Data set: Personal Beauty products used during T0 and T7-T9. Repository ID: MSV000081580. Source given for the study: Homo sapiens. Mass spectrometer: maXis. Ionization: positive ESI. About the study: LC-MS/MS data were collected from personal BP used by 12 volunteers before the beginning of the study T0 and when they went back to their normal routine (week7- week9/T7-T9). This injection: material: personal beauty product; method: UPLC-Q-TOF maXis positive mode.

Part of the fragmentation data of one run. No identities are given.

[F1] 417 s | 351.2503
351.251|100, 331.363|21, 131.084|17, 206.155|17
125.035|16, 275.156|15, 269.158|15, 253.278|14
349.302|14, 185.970|13, 316.175|12, 194.117|12
303.183|12, 226.946|11, 99.058|10, 333.283|10
335.191|10, 297.262|9

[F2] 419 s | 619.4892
321.240|100, 322.250|20, 343.229|16, 355.233|15
337.202|14, 301.258|12, 581.400|12, 321.297|12
304.711|11, 323.245|11, 317.052|10, 360.254|10
375.251|10, 271.118|9, 282.248|9, 291.195|9
373.228|9, 560.378|9

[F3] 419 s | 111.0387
88.020|100, 88.006|74, 97.028|61, 100.032|59
100.018|57, 87.000|52, 79.015|43, 87.119|25
99.853|20

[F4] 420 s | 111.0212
106.017|100, 88.023|89, 79.027|83, 87.009|75

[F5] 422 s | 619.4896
321.238|100, 560.754|27, 322.253|21, 326.215|20
382.238|18, 617.405|17, 339.243|17, 344.219|17
162.138|17, 322.243|17, 392.982|16, 309.173|16
158.971|15, 338.270|15, 448.187|15, 600.089|15
195.065|14, 273.842|14

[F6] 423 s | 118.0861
118.085|100

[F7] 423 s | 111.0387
99.014|100, 97.033|95, 77.997|86, 96.011|79
87.002|75, 88.019|72

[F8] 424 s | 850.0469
807.997|100, 607.421|37, 583.963|30, 573.451|29
721.237|26, 630.038|26, 764.426|26, 544.942|25
675.981|24, 804.575|24, 316.158|24, 803.774|23
812.381|23, 809.007|23, 325.157|20, 726.082|20
850.036|20, 790.411|19

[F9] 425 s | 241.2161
205.196|100, 241.219|96, 97.101|88, 139.109|88
183.173|75, 223.206|71, 167.140|70, 99.937|62
223.235|59, 224.204|55, 107.085|54, 111.081|52
121.100|50, 154.138|48, 113.134|46, 127.120|46
112.120|45, 99.116|44

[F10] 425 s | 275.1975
275.201|100, 247.121|29, 239.127|26, 247.086|25
257.248|25, 171.116|24, 159.114|23, 117.072|22
83.050|20, 238.147|20, 259.203|17, 105.067|11

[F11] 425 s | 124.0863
124.088|100, 92.025|45, 111.036|38

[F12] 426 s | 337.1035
337.102|100, 275.159|56, 254.209|51, 291.124|46
287.199|44, 179.049|43, 332.193|42, 315.193|39
131.002|36, 168.040|35, 296.827|35, 309.170|35
316.140|33, 85.108|33, 298.174|32, 314.150|31
201.188|30, 207.030|30

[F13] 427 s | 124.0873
100.033|100, 124.085|89, 111.777|35, 83.280|24
91.171|5

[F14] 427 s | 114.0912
114.093|100, 86.096|25, 103.512|10

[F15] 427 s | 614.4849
614.484|100, 415.251|48, 267.042|35, 131.063|33
330.162|33, 221.171|30, 370.246|28, 89.059|27
285.007|27, 182.089|26, 312.262|26, 343.217|26
133.076|26, 299.102|24, 331.153|22, 302.235|22
455.485|22, 597.469|22

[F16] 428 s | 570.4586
570.458|100, 133.089|79, 372.234|70, 553.426|64
288.117|51, 361.198|51, 371.235|50, 210.113|48
177.111|46, 528.431|46, 235.892|45, 283.171|44
95.088|41, 247.130|41, 309.190|41, 381.155|41
395.251|41, 530.005|40

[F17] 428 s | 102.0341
88.027|100, 99.532|54

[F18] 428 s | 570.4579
570.459|100, 371.228|83, 514.179|34, 367.189|33
139.112|32, 177.123|30, 553.423|30, 133.085|29
239.964|29, 372.239|27, 89.057|27, 339.236|27
397.162|27, 134.016|25, 253.183|22, 328.218|21
270.974|21, 373.228|21

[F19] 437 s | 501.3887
273.181|100, 274.183|29, 275.185|15, 273.242|9
250.149|8, 132.096|8, 395.212|8, 273.083|7
278.208|7, 237.121|7, 317.148|7, 286.122|6
80.946|6, 242.852|6, 498.381|6, 261.985|6
303.179|6, 107.966|5

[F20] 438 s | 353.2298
331.303|100, 351.285|100, 331.178|91, 95.015|83
157.082|81, 137.143|72, 337.127|63, 99.064|62
285.166|58, 80.949|57, 332.152|57, 348.173|57
117.074|55, 192.067|55, 307.173|55, 191.145|54
336.295|54, 303.191|49

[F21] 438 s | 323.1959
323.197|100, 109.099|52, 97.070|50, 267.159|46
303.183|44, 80.946|42, 189.065|39, 220.022|39
224.741|39, 155.003|37, 139.075|36, 321.237|36
244.111|30, 217.150|27, 247.083|24, 253.082|24
305.176|22, 299.129|20

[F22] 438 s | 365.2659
323.199|100, 342.179|100, 151.093|86, 183.083|82
214.213|81, 263.206|81, 344.167|77, 86.105|74
285.131|71, 303.197|71, 319.169|67, 269.073|66
363.310|66, 214.051|64, 200.855|63, 283.151|60
337.179|60, 320.165|56

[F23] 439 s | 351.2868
351.289|100, 333.306|63, 151.101|25, 83.023|23
285.178|22, 197.192|21, 221.106|20, 276.080|20
173.088|18, 227.186|18, 111.120|17, 133.090|14
335.290|14, 211.207|14, 317.184|14, 205.192|13
267.166|13, 313.283|12

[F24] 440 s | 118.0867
118.087|100, 77.008|15

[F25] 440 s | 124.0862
124.085|100, 107.071|36, 100.028|28

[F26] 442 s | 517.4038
189.127|100, 515.275|41, 311.186|39, 260.219|34
217.045|30, 160.053|30, 300.206|30, 175.115|27
204.142|27, 157.079|26, 203.144|26, 222.957|26
498.354|25, 259.200|23, 190.135|22, 335.155|22
210.976|20, 515.181|20

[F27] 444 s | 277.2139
277.216|100, 109.099|13, 95.084|11, 139.040|9
135.120|9, 123.121|8, 149.132|7, 161.854|7
81.069|7, 209.149|7, 179.139|7, 131.088|6
202.048|6, 205.089|6, 203.084|6, 217.121|6
259.901|5, 243.208|4

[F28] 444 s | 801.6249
311.189|100, 329.201|64, 293.179|49, 547.402|43
312.192|17, 548.406|13, 330.204|13, 294.182|11
549.411|5, 331.203|5

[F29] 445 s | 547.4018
311.188|100, 329.199|49, 547.403|37, 293.180|23
312.193|12, 294.181|10, 311.246|10, 330.202|9
545.378|9, 157.119|6, 512.787|6, 535.120|5
331.208|5, 502.343|5, 288.728|5, 315.188|5
295.212|5, 401.321|5

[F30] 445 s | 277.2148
277.213|100, 179.089|9, 151.144|9, 95.085|8
163.078|8, 221.114|8, 190.154|8, 191.101|8
157.047|7, 260.135|7, 233.136|7, 177.160|7
234.139|7, 189.128|6, 257.146|6, 123.117|6
189.152|6, 149.023|6

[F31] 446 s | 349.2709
349.275|100, 327.160|90, 189.005|41, 139.012|25
307.133|25, 329.158|24, 311.155|22, 328.163|22
219.071|21, 293.234|21, 314.269|21, 309.148|20
228.188|19, 325.172|19, 153.000|19, 347.306|19
311.127|19, 329.191|19

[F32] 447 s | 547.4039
329.204|100, 311.189|68, 293.176|65, 255.224|56
226.064|45, 545.425|43, 378.393|43, 353.252|42
237.222|41, 319.027|41, 295.100|39, 502.687|39
527.400|37, 135.116|34, 361.187|34, 309.146|34
311.248|32, 313.199|31

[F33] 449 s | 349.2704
313.272|100, 349.271|67, 239.239|28, 314.277|28
331.284|22, 332.288|21, 327.165|17, 284.279|13
347.736|12, 155.137|12, 282.155|11, 285.178|11
313.326|11, 347.347|11, 315.285|10, 329.161|10
77.060|9, 193.063|9

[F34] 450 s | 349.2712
349.272|100, 327.159|16, 201.219|9, 325.139|9
183.174|7, 314.269|7, 313.268|7, 99.114|7
135.076|6, 165.172|6, 252.102|6, 293.183|6
195.065|6, 303.124|5, 309.155|5, 331.287|5
340.383|5, 332.284|5

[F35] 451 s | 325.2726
325.272|100, 243.233|38, 283.308|26, 97.098|24
95.085|24, 287.196|24, 201.002|23, 146.010|21
109.103|21, 271.217|21, 297.283|21, 262.204|20
247.731|20, 173.116|19, 299.859|17, 177.157|17
175.134|17, 317.196|16

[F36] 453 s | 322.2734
111.113|100, 281.255|79, 263.238|73, 246.268|70
282.248|66, 175.149|56, 245.228|56, 217.197|52
112.122|52, 97.099|48, 84.088|46, 156.112|45
203.061|45, 258.106|45, 183.150|44, 185.146|43
165.136|42, 185.165|39

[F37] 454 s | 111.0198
92.891|100, 91.871|94

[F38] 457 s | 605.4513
325.208|100, 326.215|42, 603.444|30, 580.389|27
124.078|25, 588.424|25, 177.094|24, 251.121|24
295.229|23, 603.370|23, 327.214|23, 366.237|21
304.187|21, 345.234|21, 325.264|20, 209.180|19
324.931|19, 277.211|17

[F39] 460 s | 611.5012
353.182|100, 611.506|88, 594.546|67, 593.521|64
352.171|62, 185.135|58, 335.168|55, 476.407|52
515.388|46, 593.557|46, 281.087|46, 609.444|44
334.168|42, 223.040|41, 439.379|41, 421.329|40
271.092|38, 331.264|38

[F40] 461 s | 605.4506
325.211|100, 326.214|30, 603.403|14, 327.215|7
325.248|7, 335.169|6, 257.755|5, 574.856|5
325.285|5, 449.163|5, 603.365|5, 244.941|5
191.852|4, 112.860|4, 267.165|4, 277.250|4
337.177|4, 325.318|4

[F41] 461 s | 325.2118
325.214|100, 127.050|26, 98.101|25, 323.248|22
264.242|22, 115.074|20, 147.119|19, 138.104|18
246.231|16, 198.943|15, 282.258|15, 308.264|15
323.130|14, 189.163|14, 281.247|13, 170.996|12
125.132|12, 203.132|6

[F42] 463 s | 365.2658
365.267|100, 341.175|39, 343.171|29, 195.073|28
325.166|27, 199.064|25, 327.153|25, 355.208|24
145.101|24, 229.193|24, 80.007|23, 145.014|23
363.131|23, 133.083|22, 209.080|20, 201.165|20
215.037|20, 341.212|20

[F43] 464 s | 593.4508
325.211|100, 313.212|15, 326.214|14, 327.220|8
341.180|4

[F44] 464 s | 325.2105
325.214|100, 264.242|28, 109.099|25, 78.888|24
294.246|13, 249.175|13, 259.101|12, 309.299|12
279.267|12, 97.070|11, 192.075|10, 311.151|9
282.265|9, 254.729|9, 323.306|8, 97.101|6
259.257|2

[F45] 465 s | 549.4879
531.484|100, 513.468|87, 97.101|65, 263.238|61
111.115|58, 137.133|58, 153.123|58, 207.173|56
532.480|48, 179.140|47, 264.242|44, 514.474|43
109.101|40, 251.239|39, 152.116|38, 134.105|37
335.293|37, 150.137|36

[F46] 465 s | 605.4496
325.212|100, 337.164|17, 326.216|13, 603.419|11
339.247|10, 140.068|10, 222.987|10, 210.032|10
311.293|10, 353.184|10, 160.111|9, 313.213|9
323.195|9, 343.235|9, 339.168|8, 447.186|8
603.449|8, 200.202|8

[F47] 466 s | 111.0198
87.006|100, 88.004|76, 109.021|69, 100.016|68
99.011|63, 96.006|61, 83.084|42

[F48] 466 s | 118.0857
118.086|100, 103.203|22, 83.318|21

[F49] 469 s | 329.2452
329.241|100, 239.241|53, 249.156|47, 327.257|43
151.144|31, 315.225|30, 309.281|28, 312.162|26
313.220|23, 313.290|23, 314.301|23, 265.242|20
307.198|19

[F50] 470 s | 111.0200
108.516|100, 99.514|89, 109.516|61, 99.013|41
98.511|15

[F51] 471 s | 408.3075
250.175|100, 221.173|26, 351.225|22, 362.301|21
204.139|20, 81.017|20, 406.298|19, 339.284|19
109.014|16, 174.983|16, 307.131|14, 221.079|14
251.178|14, 266.169|13, 266.234|12, 150.090|12
135.180|12, 249.228|12

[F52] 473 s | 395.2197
349.188|100, 331.181|81, 367.204|69, 170.996|63
369.190|55, 372.205|54, 213.039|52, 329.166|52
177.004|52, 203.019|48, 354.192|46, 172.987|38
179.004|38, 314.170|35, 241.070|35, 257.109|35
356.202|35, 312.155|33

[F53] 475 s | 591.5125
591.516|100, 571.540|20, 313.206|16, 331.220|15
572.539|10, 589.419|9, 551.431|6, 425.150|5
332.307|5, 241.117|5, 314.213|5, 425.231|5
589.343|5, 570.449|4, 259.110|4, 332.206|4
372.238|4, 393.226|4

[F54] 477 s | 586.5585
569.534|100, 327.229|35, 570.532|24, 571.540|16
133.087|16, 584.444|15, 584.366|15, 328.229|12
301.209|11, 584.875|11, 199.129|11, 354.093|11
306.219|10, 352.232|10, 177.162|10, 214.228|9
185.089|9, 302.230|8

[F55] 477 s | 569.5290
569.531|100, 313.214|24, 301.215|19, 314.213|15
317.252|12, 302.216|9, 113.083|5, 539.992|5
103.057|5, 552.526|5, 257.136|5, 528.948|4
327.250|4, 299.243|4, 331.213|4, 295.207|4
408.960|4, 551.630|4

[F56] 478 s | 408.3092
250.176|100, 408.306|43, 267.185|34, 138.866|32
169.003|32, 181.015|32, 323.147|31, 158.986|30
192.095|30, 384.202|30, 240.130|29, 267.136|29
322.213|29, 379.224|29, 381.195|29, 171.993|28
199.002|27, 344.190|27

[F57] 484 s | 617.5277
617.532|100, 283.263|34, 336.171|28, 177.176|17
125.099|17, 376.210|17, 396.350|16, 284.271|16
338.189|16, 346.262|16, 185.160|15, 190.909|15
222.052|15, 307.130|15, 334.184|15, 239.050|15
250.092|14, 255.059|14

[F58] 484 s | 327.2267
327.227|100, 284.264|12, 187.153|9, 297.131|9
98.101|9, 171.144|8, 185.184|8, 311.958|8
95.084|8, 203.109|7, 267.257|7, 85.099|7
167.139|7, 285.319|7, 83.090|6, 151.134|6
158.125|6, 206.196|6

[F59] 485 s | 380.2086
339.185|100, 357.197|68, 341.180|45, 189.007|34
156.983|29, 209.081|29, 167.037|26, 203.020|26
199.002|24, 340.176|21, 153.022|20, 297.131|20
155.033|19, 223.095|19, 340.229|18, 170.994|17
190.999|16, 181.028|16

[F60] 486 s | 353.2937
331.302|100, 308.219|79, 239.040|71, 266.000|69
113.075|66, 113.059|65, 313.301|56, 332.311|47
259.782|42, 308.104|36, 351.242|32, 111.114|18
209.825|14

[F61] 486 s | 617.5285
617.529|100, 355.193|26, 339.193|24, 336.175|17
248.247|16, 283.107|15, 335.163|14, 615.482|14
336.204|14, 378.214|14, 354.197|13, 199.008|13
334.027|13, 441.298|13, 597.547|13, 185.015|13
254.069|12, 243.071|12

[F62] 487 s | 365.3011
365.305|100, 229.996|52, 137.103|42, 349.194|41
109.109|39, 363.192|36, 340.258|35, 339.217|34
338.215|32, 217.986|32, 80.947|27, 128.105|25
280.128|16, 277.900|4

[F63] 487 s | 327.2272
327.226|100, 284.299|18, 295.188|15, 167.145|14
130.129|13, 129.093|13, 169.140|12, 135.079|12
173.145|12, 180.141|12, 314.156|11, 108.978|11
277.926|10, 285.296|10, 107.088|9, 121.103|9
244.217|9, 267.224|9

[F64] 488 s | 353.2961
331.303|100, 322.188|60, 99.061|53, 187.047|52
75.023|43, 346.232|39, 95.082|34, 132.092|32
153.125|32, 313.301|32, 97.101|31, 235.266|30
351.345|30, 351.199|29, 137.131|28, 332.405|26
155.050|25, 239.896|23

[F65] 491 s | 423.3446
423.344|100, 341.181|25, 339.225|20, 128.966|20
155.016|20, 339.180|20, 227.060|18, 130.999|18
171.027|18, 356.194|17, 237.041|15, 219.026|15
168.143|14, 342.194|13, 225.036|13, 385.245|13
353.239|13, 179.049|12

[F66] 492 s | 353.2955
331.294|100, 232.190|52, 207.107|51, 197.228|49
129.070|48, 97.047|46, 351.237|45, 350.808|42
319.311|41, 317.325|39, 332.297|39, 320.381|37
113.131|36, 143.106|36, 80.944|35, 103.075|35
129.095|34, 133.103|34

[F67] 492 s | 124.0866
124.087|100, 82.943|19

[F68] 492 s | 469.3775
469.380|100, 140.064|40, 102.057|29, 139.129|28
415.292|26, 287.179|25, 442.849|25, 451.725|24
223.108|23, 219.983|22, 429.230|21, 381.267|20
160.907|18, 190.017|18, 377.090|18, 428.242|18
448.182|17, 467.164|17

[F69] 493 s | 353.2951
331.306|100, 313.290|92, 271.261|90, 113.086|69
210.098|66, 351.246|63, 346.239|57, 327.224|55
313.167|53, 270.310|52, 315.232|51, 337.232|51
332.308|45, 349.279|45, 149.132|43, 189.166|43
293.159|39, 157.094|37

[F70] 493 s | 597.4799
327.227|100, 315.224|34, 328.233|33, 583.541|11
329.229|9, 243.959|9, 595.549|8, 89.063|8
368.248|8, 217.083|8, 581.452|7, 202.175|7
325.217|7, 200.990|7, 233.075|7, 189.089|7
372.303|7, 327.084|7

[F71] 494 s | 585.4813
583.547|100, 315.224|89, 140.068|48, 177.144|33
565.535|32, 127.077|31, 101.061|29, 220.919|29
257.270|28, 301.206|28, 485.265|25, 452.422|25
332.311|24, 278.815|23, 357.194|23, 157.079|22
237.222|21, 353.237|21

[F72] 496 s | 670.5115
670.511|100, 177.117|41, 215.140|36, 249.131|28
325.293|26, 564.385|26, 150.193|25, 352.184|25
415.312|25, 340.185|24, 221.144|24, 309.208|24
195.123|23, 419.105|23, 539.863|23, 133.085|22
510.198|22, 640.148|22

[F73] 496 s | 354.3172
313.301|100, 331.303|76, 77.111|68, 178.100|64
98.103|63, 216.922|57, 111.061|56, 143.956|56
226.082|53, 162.905|47, 304.278|46, 309.058|46
95.085|44, 101.057|44, 295.284|40, 142.109|37
263.106|35, 329.299|34

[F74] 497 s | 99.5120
99.509|100, 97.009|59
